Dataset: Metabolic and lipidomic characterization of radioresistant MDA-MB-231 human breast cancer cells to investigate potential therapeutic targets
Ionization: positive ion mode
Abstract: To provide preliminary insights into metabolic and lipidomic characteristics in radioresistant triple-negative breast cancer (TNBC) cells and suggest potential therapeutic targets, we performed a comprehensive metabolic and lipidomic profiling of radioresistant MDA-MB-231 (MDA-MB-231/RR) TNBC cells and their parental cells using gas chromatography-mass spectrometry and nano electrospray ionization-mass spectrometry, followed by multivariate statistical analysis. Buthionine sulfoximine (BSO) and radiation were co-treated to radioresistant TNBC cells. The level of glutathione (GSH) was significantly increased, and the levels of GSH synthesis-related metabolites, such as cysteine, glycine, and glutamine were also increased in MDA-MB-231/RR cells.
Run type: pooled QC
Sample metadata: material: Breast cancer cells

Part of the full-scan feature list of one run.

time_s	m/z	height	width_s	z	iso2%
66	1012.7	6.6e4	1	-	-
66	734.5	3.9e4	6	-	-
66	1012.2	8.8e4	1	-	-
66	507.6	5.6e4	4	-	-
66	760.6	1.2e5	5	-	-
66	786.2	7.1e4	1	-	-
66	1011.3	1.3e5	8	-	-
67	789.1	5.6e4	13	-	-
67	818.7	6.2e4	12	-	-
67	760.5	1.1e5	5	-	-
67	732.5	6.9e4	3	-	-
67	801.3	8.1e4	10	-	-
67	506.6	1.4e5	3	-	-
67	1010.6	7.5e4	7	-	-
67	1010.2	4.3e4	4	-	-
67	785.7	4.0e4	4	-	-
67	804.6	4.2e4	1	-	-
68	1013.6	4.7e4	2	-	-
68	786.2	6.7e4	1	-	-
68	782.8	4.6e4	1	-	-
68	789.4	4.4e4	4	-	-
68	761.6	7.0e4	8	-	-
68	804.3	4.6e4	2	-	-
68	1013.2	6.2e4	8	-	-
69	759.5	4.2e4	3	-	-
69	895.6	4.1e4	2	1	-
69	819.3	6.3e4	8	-	-
69	801.2	6.5e4	2	-	-
69	784.8	4.5e4	8	-	-
69	578.7	4.3e4	7	-	-
69	803.1	9.7e4	8	1	-
69	507.6	6.0e4	3	-	-
69	746.5	3.9e4	6	1	-
69	787.9	9.4e4	20	-	-
69	762.6	4.2e4	9	-	-
69	760.7	9.8e4	1	-	-
69	732.5	6.2e4	4	-	-
69	819.5	4.3e4	5	-	-
69	720.4	4.3e4	6	1	-
69	801.5	5.6e4	6	-	-
69	802.8	9.2e4	3	1	-
69	610.9	4.9e4	12	-	-
70	787.3	1.3e5	14	-	-
70	784.4	4.0e4	3	-	-
70	609.9	4.3e4	5	-	-
70	761.5	6.1e4	7	-	-
70	578.6	4.1e4	7	-	-
70	1010.7	7.0e4	2	-	-
70	800.6	6.1e4	4	-	-
70	507.6	5.2e4	6	-	-
70	563.1	4.5e4	12	-	-
70	1010.4	4.1e4	2	-	-
70	1009.5	4.0e4	5	-	-
70	1013.3	7.0e4	5	-	-
70	761.4	6.3e4	3	-	-
70	594.6	4.3e4	13	-	-
71	1011.4	1.4e5	8	-	-
71	786.1	5.6e4	1	-	-
71	800.3	5.4e4	4	-	-
71	784.6	4.0e4	6	-	-
71	1012.3	9.5e4	10	-	-
71	1011.6	1.2e5	5	-	-
71	802.4	8.0e4	5	-	-
71	800.9	7.8e4	13	-	-
71	720.5	4.1e4	2	-	-
72	820.4	4.2e4	6	-	-
72	1010.2	4.1e4	3	-	-
72	610.7	4.0e4	4	-	-
72	760.5	1.1e5	3	-	-
72	1010.9	1.0e5	2	-	-
72	803.6	7.1e4	2	1	-
72	758.3	4.1e4	4	-	-
72	787.0	1.3e5	4	-	-
73	804.0	6.9e4	12	-	-
73	800.4	6.5e4	6	-	-
73	720.4	4.1e4	3	-	-
74	760.5	1.2e5	3	-	-
74	1011.3	1.2e5	2	-	-
74	1013.5	5.5e4	5	-	-
74	803.3	1.0e5	9	-	-
74	786.1	7.6e4	4	-	-
74	563.2	4.4e4	10	-	-
74	746.5	4.0e4	8	-	-
74	1010.8	8.6e4	2	-	-
74	761.6	6.7e4	7	-	-
74	732.6	6.0e4	1	-	-
75	802.5	8.0e4	9	-	-
75	788.2	7.8e4	3	-	-
75	787.9	1.0e5	15	-	-
75	803.4	9.0e4	1	-	-
75	758.6	4.6e4	19	-	-
75	819.2	6.0e4	2	-	-
75	762.5	3.8e4	7	-	-
75	506.6	1.4e5	12	-	-
75	1012.6	8.0e4	4	-	-
75	608.9	3.9e4	6	-	-
75	732.5	6.0e4	5	-	-
75	563.2	4.6e4	6	-	-
76	1011.2	1.5e5	6	-	-
76	785.3	4.2e4	18	-	-
76	594.9	4.1e4	4	-	-
76	761.8	4.1e4	2	-	-
76	804.9	4.3e4	4	-	-
76	820.0	3.8e4	3	-	-
76	760.6	1.4e5	8	-	-
76	720.3	5.2e4	7	1	-
76	1010.6	5.6e4	5	-	-
76	507.6	5.2e4	4	-	-
76	816.9	4.0e4	11	-	-
77	818.8	7.0e4	7	-	-
77	594.8	4.3e4	12	-	-
77	800.7	7.1e4	9	-	-
77	803.7	5.9e4	2	-	-
77	1010.3	4.2e4	4	-	-
77	819.2	6.1e4	4	-	-
77	578.6	4.2e4	12	-	-
78	787.9	7.7e4	2	-	-
78	788.4	5.8e4	2	-	-
78	1012.3	9.1e4	1	-	-
78	1009.4	4.1e4	7	-	-
78	803.4	8.8e4	4	-	-
78	818.8	5.6e4	6	-	-
78	732.5	8.1e4	10	1	-
78	1013.3	5.8e4	9	1	-
78	1011.9	8.4e4	4	-	-
78	761.3	5.0e4	1	1	-
78	819.8	5.0e4	14	-	-
78	820.2	4.4e4	10	1	-
78	762.1	5.1e4	6	-	-
79	507.6	7.2e4	4	-	-
79	802.0	5.6e4	4	-	-
79	800.2	4.6e4	3	-	-
79	1013.0	5.0e4	8	-	-
79	802.7	9.4e4	7	-	-
80	760.6	1.0e5	1	-	-
80	786.0	4.6e4	1	-	-
80	1010.6	5.8e4	2	-	-
80	1011.7	1.0e5	0	1	-
80	786.0	6.5e4	3	-	-
80	563.2	4.5e4	4	-	-
80	803.4	8.0e4	1	-	-
81	786.9	1.3e5	4	-	-
81	784.7	4.3e4	6	-	-
81	761.4	6.4e4	6	-	-
81	800.3	4.6e4	2	-	-
81	1013.7	4.0e4	2	-	-
81	506.6	1.4e5	4	1	-
81	1013.3	6.0e4	7	-	-
81	758.5	4.6e4	10	-	-
81	563.1	4.2e4	2	-	-
81	804.0	6.4e4	14	-	-
81	761.2	5.3e4	2	-	-
81	733.5	4.0e4	3	-	-
81	1011.6	1.2e5	2	-	-
82	1012.2	1.0e5	9	-	-
82	803.3	8.8e4	3	-	-
82	802.0	5.8e4	2	-	-
83	804.1	6.2e4	12	-	-
83	786.1	6.2e4	3	-	-
83	761.7	4.2e4	1	-	-
83	733.5	3.8e4	6	-	-
83	1010.8	8.1e4	1	-	-
83	819.8	4.7e4	6	-	-
83	785.6	3.9e4	3	-	-
83	1010.2	4.3e4	2	-	-
84	786.6	1.3e5	15	-	-
84	760.5	1.0e5	2	-	-
84	804.6	4.5e4	7	-	-
84	802.9	1.1e5	17	-	-
84	1011.3	1.3e5	16	-	-
84	761.4	7.3e4	6	-	-
84	732.6	6.2e4	4	-	-
84	1011.9	7.9e4	1	-	-
84	801.1	7.8e4	11	-	-
84	1010.7	5.5e4	1	-	-
84	563.1	4.6e4	4	-	-
84	563.1	4.4e4	9	-	-
85	802.7	8.8e4	1	-	-
85	803.4	8.5e4	3	-	-
85	1013.5	5.1e4	1	1	-
85	820.0	4.3e4	6	-	-
85	760.5	1.1e5	2	-	-
85	787.4	1.3e5	11	1	-
85	1010.9	1.1e5	2	-	-
85	785.8	4.6e4	3	-	-
85	507.6	5.4e4	2	-	-
85	610.6	4.0e4	5	-	-
85	818.4	5.5e4	3	-	-
85	784.6	4.0e4	1	-	-
85	578.8	3.9e4	5	1	-
85	1012.4	9.6e4	7	-	-
85	819.1	6.5e4	6	-	-
86	732.5	6.8e4	5	-	-
86	758.6	4.4e4	14	-	-
86	789.1	4.3e4	2	-	-
86	785.8	5.5e4	6	-	-
86	611.0	5.2e4	12	-	-
86	720.4	4.7e4	14	-	-
86	761.0	8.1e4	2	-	-
86	789.1	5.7e4	12	-	-
